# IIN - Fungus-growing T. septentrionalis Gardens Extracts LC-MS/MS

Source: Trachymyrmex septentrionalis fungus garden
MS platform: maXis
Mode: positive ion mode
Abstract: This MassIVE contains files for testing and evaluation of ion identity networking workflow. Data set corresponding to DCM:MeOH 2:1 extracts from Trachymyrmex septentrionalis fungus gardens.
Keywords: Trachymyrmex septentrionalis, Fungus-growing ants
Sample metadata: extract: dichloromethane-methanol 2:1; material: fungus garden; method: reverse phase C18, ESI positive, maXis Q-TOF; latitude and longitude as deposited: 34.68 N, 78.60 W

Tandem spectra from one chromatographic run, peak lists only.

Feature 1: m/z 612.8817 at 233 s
133.086[100]
177.115[69]
102.067[12]
175.099[11]
131.068[10]
155.103[10]
111.072[10]
434.941[9]
588.976[8]
283.049[8]
169.110[7]
572.340[7]
265.155[7]
159.100[7]
259.108[7]
221.149[7]
607.438[7]
199.099[7]
309.187[7]
397.252[7]
133.126[6]
354.224[6]

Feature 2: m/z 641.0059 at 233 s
602.021[100]
603.010[23]
518.579[21]
603.038[18]
538.010[18]
175.106[16]
292.923[16]
115.087[14]
265.164[13]
637.871[13]
540.062[13]
626.878[13]
331.945[12]
177.106[12]
320.982[12]
395.241[12]
496.835[12]
232.132[12]
309.207[11]
455.990[11]
316.799[11]
252.119[11]

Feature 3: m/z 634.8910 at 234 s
133.087[100]
177.113[52]
102.067[17]
221.133[13]
248.111[12]
124.084[12]
232.104[12]
199.115[11]
131.076[11]
166.093[11]
171.035[10]
230.086[10]
480.795[10]
397.257[9]
404.915[9]
239.172[9]
144.078[9]
117.105[9]
190.127[8]
117.071[8]
178.112[8]
367.101[8]

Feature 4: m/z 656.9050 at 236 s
133.089[100]
155.101[38]
177.112[35]
221.135[14]
151.097[13]
124.085[12]
238.170[12]
243.890[12]
156.083[12]
134.087[11]
353.251[11]
510.213[10]
199.091[10]
333.229[10]
448.925[10]
562.336[10]
575.267[9]
188.094[9]
462.751[9]
132.075[8]
518.319[8]
391.084[8]

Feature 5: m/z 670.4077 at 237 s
622.029[100]
623.024[29]
133.088[18]
177.115[7]
624.037[5]
188.108[4]
602.008[4]
221.133[4]
473.275[4]
667.884[3]
667.352[3]

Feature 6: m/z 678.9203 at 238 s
133.086[100]
177.116[59]
135.103[20]
131.074[14]
305.999[14]
195.102[13]
201.120[13]
166.060[12]
243.159[12]
113.117[12]
221.150[11]
475.999[11]
264.941[10]
442.700[10]
290.123[10]
466.972[10]
309.189[9]
265.169[9]
172.037[9]
219.117[9]
579.326[9]
430.995[9]

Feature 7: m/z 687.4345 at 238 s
133.090[100]
177.114[88]
221.152[38]
102.068[30]
155.099[27]
199.128[26]
188.106[26]
331.184[24]
164.102[22]
175.097[22]
602.042[20]
675.938[19]
122.069[19]
539.689[18]
485.273[17]
398.245[16]
656.233[16]
115.069[16]
319.075[16]
479.240[16]
648.997[15]
681.369[15]

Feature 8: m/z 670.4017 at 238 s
622.025[100]
623.029[38]
133.087[10]
624.023[6]
177.110[5]
602.027[4]
623.102[3]

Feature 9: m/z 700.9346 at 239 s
133.084[100]
644.023[55]
221.140[36]
175.097[20]
177.119[20]
134.090[15]
353.220[14]
372.965[13]
166.084[13]
199.124[12]
155.103[12]
372.925[12]
182.063[11]
657.941[11]
602.056[11]
161.115[11]
335.097[10]
252.160[10]
679.947[10]
668.474[9]
548.972[9]
645.008[9]

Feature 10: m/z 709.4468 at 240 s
133.087[100]
622.015[21]
144.079[19]
336.036[18]
459.254[18]
700.422[17]
175.085[17]
504.567[17]
554.985[17]
134.086[15]
177.102[15]
594.236[14]
351.098[14]
133.066[14]
345.977[13]
524.938[13]
309.181[12]
390.235[12]
384.004[11]
475.113[11]
647.050[11]
485.260[11]

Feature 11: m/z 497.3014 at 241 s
133.086[100]
177.116[57]
117.086[29]
124.083[22]
155.001[22]
118.984[17]
190.120[16]
261.007[16]
482.261[16]
210.118[16]
122.067[15]
243.092[15]
179.087[14]
166.095[13]
176.973[13]
131.064[13]
168.114[13]
481.230[12]
217.131[12]
329.971[12]
221.140[12]
325.000[12]

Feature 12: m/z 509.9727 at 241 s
133.085[100]
177.116[49]
144.075[37]
265.161[24]
124.079[24]
508.282[23]
437.124[19]
188.101[18]
303.118[18]
347.172[18]
358.172[16]
178.124[16]
496.928[14]
199.136[13]
353.033[13]
243.204[13]
375.200[13]
287.148[12]
132.858[12]
254.151[12]
463.257[12]

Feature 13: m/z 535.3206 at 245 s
133.089[100]
124.080[28]
177.116[28]
175.095[11]
175.113[10]
358.966[10]
133.067[9]
111.077[8]
315.376[7]
227.949[7]
480.253[7]
282.702[7]
214.051[7]
221.145[7]
117.092[7]
134.087[6]
414.924[6]
491.896[6]
511.948[6]
175.010[6]
349.096[6]
469.259[6]

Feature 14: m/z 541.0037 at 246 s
177.112[100]
133.092[43]
155.100[23]
170.018[19]
102.056[18]
305.167[18]
254.147[17]
537.521[15]
199.126[14]
166.097[14]
493.270[14]
131.052[13]
103.061[12]
131.073[12]
159.096[12]
481.244[11]
178.123[11]
303.135[11]
415.226[10]
438.924[10]
354.743[10]
221.136[10]

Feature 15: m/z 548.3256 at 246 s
133.090[100]
177.118[32]
102.067[25]
131.072[20]
117.091[17]
124.078[15]
174.083[12]
509.964[11]
279.821[11]
221.132[10]
220.938[10]
334.848[10]
287.148[10]
350.994[10]
448.977[10]
162.130[9]
435.230[9]
263.005[9]
177.075[9]
199.128[9]
265.183[9]
151.133[8]

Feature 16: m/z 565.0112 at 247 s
133.087[100]
177.113[42]
102.068[29]
124.081[27]
155.102[16]
159.100[14]
117.089[14]
221.135[14]
134.089[10]
203.118[10]
135.107[10]
337.187[9]
469.086[9]
287.118[9]
191.129[9]
232.154[9]
236.902[9]
395.695[8]
346.930[8]
309.193[8]
375.115[8]
310.202[8]

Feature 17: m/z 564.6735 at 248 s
133.086[100]
102.067[61]
177.115[55]
134.087[21]
110.984[17]
111.078[17]
168.109[15]
464.510[14]
458.200[14]
523.288[14]
402.768[13]
262.117[13]
541.328[13]
115.076[12]
359.183[12]
405.004[12]
259.104[12]
349.851[11]
485.698[11]
193.966[11]
221.137[11]
370.225[10]

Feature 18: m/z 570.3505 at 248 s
133.087[100]
102.069[76]
177.120[47]
131.071[35]
178.117[26]
221.142[20]
144.085[20]
199.129[18]
166.096[18]
525.261[18]
346.023[17]
464.986[15]
265.168[15]
359.183[15]
138.899[14]
124.087[14]
269.985[14]
206.071[13]
341.242[13]
157.089[13]
331.184[13]
309.050[12]

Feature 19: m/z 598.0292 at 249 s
133.088[100]
177.112[63]
188.103[42]
144.076[24]
221.128[15]
402.047[15]
463.243[15]
175.094[15]
235.814[14]
134.068[14]
167.091[14]
102.068[14]
166.086[13]
139.074[13]
113.070[12]
131.059[11]
178.117[11]
220.120[11]
296.062[11]
115.069[10]
365.153[10]
253.105[10]

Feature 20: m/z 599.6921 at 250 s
133.084[100]
177.113[61]
146.089[21]
144.076[19]
221.134[19]
103.043[14]
166.094[13]
482.751[13]
351.209[13]
124.077[12]
227.079[12]
584.659[12]
131.070[11]
393.198[11]
232.143[10]
540.906[10]
284.195[10]
494.258[10]
349.179[9]
238.135[9]
394.239[9]
178.108[9]

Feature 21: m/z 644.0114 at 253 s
602.027[100]
644.014[73]
133.091[48]
602.071[31]
603.034[29]
223.147[26]
166.065[25]
177.111[20]
291.687[18]
518.012[18]
117.087[16]
208.044[16]
288.949[16]
245.139[16]
131.065[15]
263.164[15]
401.022[15]
336.043[15]
582.010[15]
359.200[15]
408.825[14]
377.125[14]

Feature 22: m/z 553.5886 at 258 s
133.084[100]
177.113[89]
131.068[20]
102.067[20]
379.185[19]
103.075[18]
146.091[18]
393.211[18]
279.120[16]
522.834[16]
551.321[16]
135.093[16]
144.072[16]
111.074[15]
188.109[15]
481.267[14]
146.068[13]
551.617[13]
265.167[13]
232.117[12]
450.270[12]
417.224[11]

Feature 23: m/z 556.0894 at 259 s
133.090[100]
177.112[39]
221.145[18]
111.080[17]
102.069[13]
130.053[12]
124.079[12]
553.575[12]
438.899[11]
195.133[10]
265.159[10]
322.132[10]
117.093[9]
143.059[9]
220.944[9]
503.089[8]
188.080[8]
392.992[8]
360.439[8]
377.129[7]
389.784[7]
435.238[7]

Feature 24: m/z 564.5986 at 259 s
133.086[100]
177.115[81]
283.172[26]
544.928[21]
102.084[19]
556.098[19]
102.065[16]
391.185[16]
155.100[15]
337.162[15]
516.285[14]
551.297[14]
197.102[14]
146.106[14]
223.140[13]
460.228[13]
221.148[13]
134.082[13]
167.085[13]
175.088[12]
303.175[12]
525.247[11]

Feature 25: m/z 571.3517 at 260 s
133.086[100]
177.114[22]
124.079[17]
177.084[15]
284.128[14]
210.116[14]
166.094[11]
569.601[10]
350.264[10]
221.129[10]
481.245[10]
170.032[9]
412.486[9]
221.148[9]
569.359[8]
196.097[8]
197.050[8]
435.225[8]
356.216[8]
161.129[7]
174.081[7]
309.188[7]

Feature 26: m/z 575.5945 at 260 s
133.086[100]
177.110[71]
111.062[34]
102.066[25]
263.152[16]
178.110[16]
221.134[16]
358.181[16]
103.077[15]
349.181[14]
538.319[14]
570.310[13]
115.078[13]
159.097[13]
175.094[13]
247.022[13]
113.066[13]
166.094[13]
210.097[13]
174.056[12]
525.308[12]
277.092[12]

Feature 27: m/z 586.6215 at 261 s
177.109[100]
133.086[87]
221.141[41]
146.092[29]
155.098[22]
558.017[20]
124.077[18]
196.096[14]
235.785[13]
298.176[13]
170.023[12]
111.042[12]
142.092[11]
256.907[11]
243.148[11]
349.181[11]
145.084[11]
168.101[11]
481.261[10]
244.123[10]
174.066[10]
523.237[10]

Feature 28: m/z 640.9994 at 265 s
133.092[100]
602.048[94]
177.115[93]
221.142[33]
102.070[27]
481.217[24]
178.131[24]
351.679[23]
146.092[22]
124.071[21]
542.031[20]
239.129[19]
538.007[19]
626.392[19]
258.091[19]
540.000[18]
623.876[17]
219.127[17]
159.094[17]
459.289[16]
187.101[16]
179.036[16]

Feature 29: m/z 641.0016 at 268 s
602.016[100]
602.103[42]
512.108[23]
102.074[22]
124.086[19]
145.016[18]
480.530[18]
306.148[18]
133.088[17]
437.230[16]
188.921[15]
337.136[15]
393.074[15]
263.128[14]
174.069[14]
538.995[14]
133.072[13]
397.710[13]
455.956[12]
577.055[11]
286.029[11]
449.097[11]

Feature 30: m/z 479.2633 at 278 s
251.127[100]
139.035[11]
252.133[9]
252.104[9]
151.044[8]
286.123[8]
179.133[7]
115.071[7]
437.885[7]
267.089[7]
249.161[7]
117.095[7]
168.997[6]
250.208[6]
314.155[6]
199.911[6]
177.114[6]
186.931[6]
265.168[6]
303.963[5]
236.107[5]
221.136[5]

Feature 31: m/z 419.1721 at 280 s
119.050[100]
120.056[15]
178.152[13]
238.143[13]
185.086[12]
335.110[11]
361.139[11]
103.048[10]
191.066[10]
296.208[10]
267.091[10]
315.109[10]
227.120[10]
277.133[9]
313.211[9]
216.118[9]
258.933[9]
339.045[8]
323.135[7]
359.167[7]
381.029[7]
337.143[7]

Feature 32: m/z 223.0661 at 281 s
207.031[100]
191.001[77]
209.024[57]
209.006[47]
191.996[41]
177.161[40]
171.001[37]
167.056[34]
215.000[34]
163.045[30]
153.002[28]
136.047[26]
150.038[26]
210.008[26]
122.954[25]
166.982[24]
150.097[22]
198.996[21]
143.093[19]
167.977[18]
212.994[18]
208.013[15]

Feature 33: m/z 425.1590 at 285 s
119.050[100]
305.089[90]
143.049[72]
237.028[71]
238.131[70]
123.101[68]
133.118[60]
202.115[57]
162.020[55]
298.197[54]
247.900[46]
314.094[46]
259.951[45]
239.130[44]
281.096[43]
331.204[43]
378.107[35]
264.055[34]
397.162[32]
423.126[32]
413.203[32]
338.164[31]

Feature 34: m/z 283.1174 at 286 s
119.052[100]
236.201[23]
208.128[22]
151.148[21]
120.051[21]
135.082[19]
98.979[14]
203.010[14]
149.130[14]
177.131[13]
167.142[12]
264.220[11]
155.124[11]
150.137[10]
203.031[10]
118.903[9]
137.066[9]
209.138[9]
195.143[9]
264.195[9]
249.025[7]
250.030[7]

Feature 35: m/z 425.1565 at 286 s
329.205[100]
203.020[93]
356.989[91]
212.028[88]
274.961[88]
184.069[85]
119.053[77]
331.071[72]
115.084[70]
156.984[69]
305.093[69]
224.929[66]
318.945[66]
337.176[66]
264.190[65]
397.217[64]
253.040[63]
296.992[63]
243.063[62]
295.221[62]
170.860[61]
366.170[61]

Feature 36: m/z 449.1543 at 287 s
225.205[100]
337.005[88]
337.038[62]
393.106[42]
393.064[34]
151.019[25]
338.019[22]
226.202[19]
394.081[17]
163.016[17]
260.985[17]
227.049[12]
336.946[11]
266.972[10]
411.074[10]
187.134[9]
255.100[9]
175.015[9]
147.120[8]
323.059[8]
143.115[8]
169.076[8]

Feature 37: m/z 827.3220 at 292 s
425.156[100]
426.167[17]
529.643[11]
149.094[8]
305.103[8]
174.040[7]
284.132[7]
391.055[7]
580.971[7]
325.879[7]
535.062[7]
353.904[6]
426.240[6]
480.958[6]
366.838[6]
395.163[6]
350.997[5]
385.065[5]
479.010[5]
749.255[5]
195.994[5]
573.002[5]

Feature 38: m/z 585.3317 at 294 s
216.123[100]
159.067[23]
371.224[20]
558.003[19]
408.904[12]
217.125[11]
256.146[11]
144.080[10]
145.050[10]
309.056[9]
461.141[9]
317.907[8]
412.973[8]
167.971[8]
242.144[8]
430.075[7]
411.145[7]
372.235[7]
156.875[7]
132.046[7]
151.054[7]
456.000[7]

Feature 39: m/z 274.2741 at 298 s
256.274[100]
102.085[65]
106.089[44]
256.249[41]
265.994[38]
257.228[32]
119.044[26]
232.253[21]
230.255[18]
205.021[18]
197.059[17]
257.265[17]
231.268[15]
199.164[14]
244.894[11]
259.311[10]

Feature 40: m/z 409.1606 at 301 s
409.157[100]
119.051[5]
145.046[3]
146.023[3]
290.081[3]
300.753[3]
128.978[3]
173.044[3]
178.039[3]
198.902[2]
307.178[2]
128.065[2]
371.128[2]
253.069[2]
298.077[2]
402.446[2]
352.228[2]
359.241[2]
372.210[2]
106.068[2]
407.190[2]
140.002[2]

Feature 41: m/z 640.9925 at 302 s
602.033[100]
409.161[77]
133.087[46]
601.980[36]
472.994[33]
113.063[32]
582.000[32]
568.818[30]
604.205[29]
287.963[27]
409.072[27]
319.977[25]
239.091[24]
305.141[24]
557.764[23]
331.200[22]
258.241[22]
314.149[22]
410.176[22]
525.189[22]
232.101[21]
541.077[21]

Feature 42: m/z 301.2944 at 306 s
240.235[100]
241.240[29]
95.050[14]
222.191[12]
159.104[10]
299.332[10]
181.051[9]
242.250[9]
283.307[9]
197.913[9]
240.195[8]
105.068[8]
231.126[7]
218.165[7]
197.148[7]
245.121[6]
282.320[6]
237.099[6]
281.309[5]
286.154[5]
176.946[5]
97.099[4]

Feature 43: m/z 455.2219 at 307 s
285.111[100]
453.220[79]
140.069[72]
163.110[62]
328.918[62]
113.064[60]
330.921[59]
203.187[50]
265.140[50]
130.918[47]
302.831[46]
392.250[42]
279.147[38]
309.157[38]

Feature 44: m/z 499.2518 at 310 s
499.248[100]
339.181[13]
433.134[11]
443.190[9]
497.275[8]
375.208[8]
241.076[8]
242.239[8]
202.857[8]
411.213[7]
411.977[7]
359.255[7]
206.028[7]
340.148[7]
218.088[7]
168.987[7]
257.108[6]
280.996[6]
258.110[5]
463.267[5]
314.226[5]
497.330[5]

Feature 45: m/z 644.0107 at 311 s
602.021[100]
603.028[28]
393.976[26]
313.127[21]
178.034[21]
339.318[20]
516.964[19]
354.011[18]
143.086[17]
186.835[17]
271.916[17]
138.998[16]
133.090[16]
441.070[16]
213.062[15]
147.115[15]
205.125[15]
301.098[14]
471.152[14]
277.105[13]
251.030[13]
341.025[13]

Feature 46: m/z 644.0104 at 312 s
602.012[100]
644.003[95]
194.013[27]
539.989[25]
146.095[24]
409.144[23]
337.059[18]
529.310[18]
159.087[17]
133.098[16]
603.017[16]
604.014[15]
95.052[15]
247.151[15]
405.351[15]
365.022[14]
557.928[13]
546.421[13]
401.078[13]
343.904[13]
349.277[13]
521.935[13]

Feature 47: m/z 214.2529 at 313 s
158.101[100]
140.918[78]
149.943[68]
123.892[66]
183.122[58]
133.969[46]

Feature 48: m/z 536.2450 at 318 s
536.249[100]
476.234[32]
131.087[26]
214.156[24]
476.194[22]
187.140[20]
187.114[18]
232.164[18]
251.127[17]
186.122[17]
212.151[16]
477.739[15]
145.092[15]
286.020[14]
408.074[14]
98.976[13]
178.102[13]
132.089[13]
476.135[12]
136.920[12]
338.915[12]
416.194[12]

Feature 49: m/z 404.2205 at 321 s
331.133[100]
175.017[58]
231.076[17]
332.140[12]
388.194[7]
193.026[7]
105.071[6]
193.986[6]
275.059[5]
237.118[5]
166.042[5]
387.137[4]
136.057[4]
227.033[4]
317.182[4]
387.206[4]
379.113[4]
133.098[4]
300.090[4]
262.063[4]
147.119[3]
323.133[3]

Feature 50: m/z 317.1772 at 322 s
219.179[100]
136.057[20]
163.114[15]
161.135[14]
236.173[14]
202.109[14]
124.111[13]
229.136[12]
317.175[12]
257.107[12]
216.121[12]
209.035[11]
309.261[10]
270.203[9]
165.989[9]
236.193[8]
197.088[8]
236.109[8]
251.966[8]
149.066[8]
151.104[7]
236.002[7]

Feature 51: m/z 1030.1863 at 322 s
409.176[100]
410.174[23]
290.929[18]
199.989[17]
197.904[16]
275.174[15]
422.237[15]
877.033[14]
407.150[12]
390.194[12]
410.891[11]
526.181[11]
668.987[11]
647.371[11]
695.514[11]
883.976[11]
469.140[11]
583.481[11]
387.215[11]
348.430[10]
445.763[10]
259.045[10]

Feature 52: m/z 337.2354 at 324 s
337.232[100]
129.064[9]
121.103[8]
322.356[8]
277.083[7]
259.214[6]
200.031[6]
191.133[6]
167.994[5]
227.075[5]
154.090[5]
247.112[5]
236.165[4]
313.203[4]
312.945[4]
217.155[4]
314.169[4]
256.258[4]
250.087[4]
293.228[4]
326.270[3]
101.066[2]

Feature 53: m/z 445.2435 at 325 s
155.071[100]
173.082[96]
217.108[50]
111.046[40]
255.157[21]
101.062[19]
129.057[18]
156.076[9]
211.131[7]
345.154[7]
218.109[6]
199.103[6]
221.083[6]
346.158[6]
256.162[5]
174.084[4]
130.058[3]
174.066[3]

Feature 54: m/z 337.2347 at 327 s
337.233[100]
127.040[19]
331.231[14]
133.013[10]
279.170[10]
303.279[10]
326.188[9]
311.154[8]
317.307[8]
197.098[7]
160.079[6]
331.188[6]

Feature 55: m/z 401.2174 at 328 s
173.082[100]
155.071[84]
111.046[46]
273.169[28]
255.157[24]
102.069[18]
156.077[15]
115.965[14]
119.050[14]
175.083[13]
174.090[12]
101.065[12]
127.075[11]
401.221[11]
228.075[9]
109.997[9]
129.064[8]
211.081[8]
173.020[8]
203.059[8]
112.047[8]
250.112[8]

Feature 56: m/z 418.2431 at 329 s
173.083[100]
401.225[67]
155.072[66]
255.166[20]
402.225[12]
111.045[10]
173.164[10]
265.120[10]
174.086[10]
101.065[9]
156.067[9]
119.093[8]
332.991[8]
273.081[7]
120.092[7]
342.265[7]
224.204[7]
101.048[6]
129.055[6]
243.041[6]
181.116[6]
360.140[6]

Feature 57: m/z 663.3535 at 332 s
622.028[100]
663.356[85]
602.304[18]
369.307[12]
365.110[10]
536.495[10]
542.279[9]
115.094[9]
543.290[9]
195.062[9]
403.257[8]
371.204[8]
150.090[8]
366.114[8]
622.377[7]
602.031[7]
422.135[7]
353.287[7]
520.991[7]
516.076[7]
301.155[7]
403.331[6]

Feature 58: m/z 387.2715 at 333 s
387.272[100]
265.160[12]
285.168[11]
109.101[10]
293.178[10]
125.108[9]
158.112[9]
370.283[9]
348.208[8]
254.259[7]
343.200[6]
112.116[6]
328.999[6]
284.208[6]
159.115[5]
271.059[5]
341.124[5]
369.142[5]
202.105[5]
120.082[5]
385.124[2]

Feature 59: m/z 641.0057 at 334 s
602.008[100]
603.022[55]
403.310[35]
262.118[31]
517.994[27]
135.090[25]
298.235[25]
287.960[25]
297.152[25]
227.123[25]
444.037[22]
481.394[22]
501.190[22]
556.764[22]
521.199[21]
281.981[20]
514.061[20]
623.347[20]
177.107[20]
284.139[20]
491.028[20]
311.106[19]

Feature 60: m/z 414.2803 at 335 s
237.127[100]
315.172[42]
238.131[20]
181.101[18]
316.199[13]
316.182[12]
159.080[11]
100.112[8]
254.188[8]
210.133[7]
162.907[6]
292.168[5]
142.080[5]
206.010[5]
407.029[5]
200.095[5]
344.862[5]
223.112[5]
331.027[5]
256.000[4]
357.221[4]
237.052[4]

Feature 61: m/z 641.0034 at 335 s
602.022[100]
280.991[18]
255.196[15]
494.263[15]
554.957[15]
383.122[13]
559.037[13]
556.150[11]
479.993[11]
227.050[10]
177.115[10]
298.924[10]
385.268[10]
413.305[10]
539.999[10]
432.152[10]
390.174[10]
391.081[10]
251.080[9]
434.521[9]
574.807[9]
210.129[9]

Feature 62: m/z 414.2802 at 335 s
237.127[100]
315.174[20]
179.086[14]
316.174[13]
352.286[12]
105.069[11]
238.130[10]
107.086[8]
237.831[7]
116.072[7]
136.086[7]
257.067[7]
208.176[7]
188.066[7]
204.119[6]
167.086[6]
193.092[6]
235.127[6]
281.963[6]
359.243[6]
156.940[6]
158.076[5]

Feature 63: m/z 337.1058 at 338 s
337.101[100]
103.077[98]
256.266[16]
318.048[15]
313.205[12]
101.098[12]
112.995[11]
167.053[10]
160.994[9]
106.037[9]
199.066[9]
119.101[9]
333.752[8]
212.203[8]
119.073[7]
249.033[7]
331.229[7]
319.142[4]
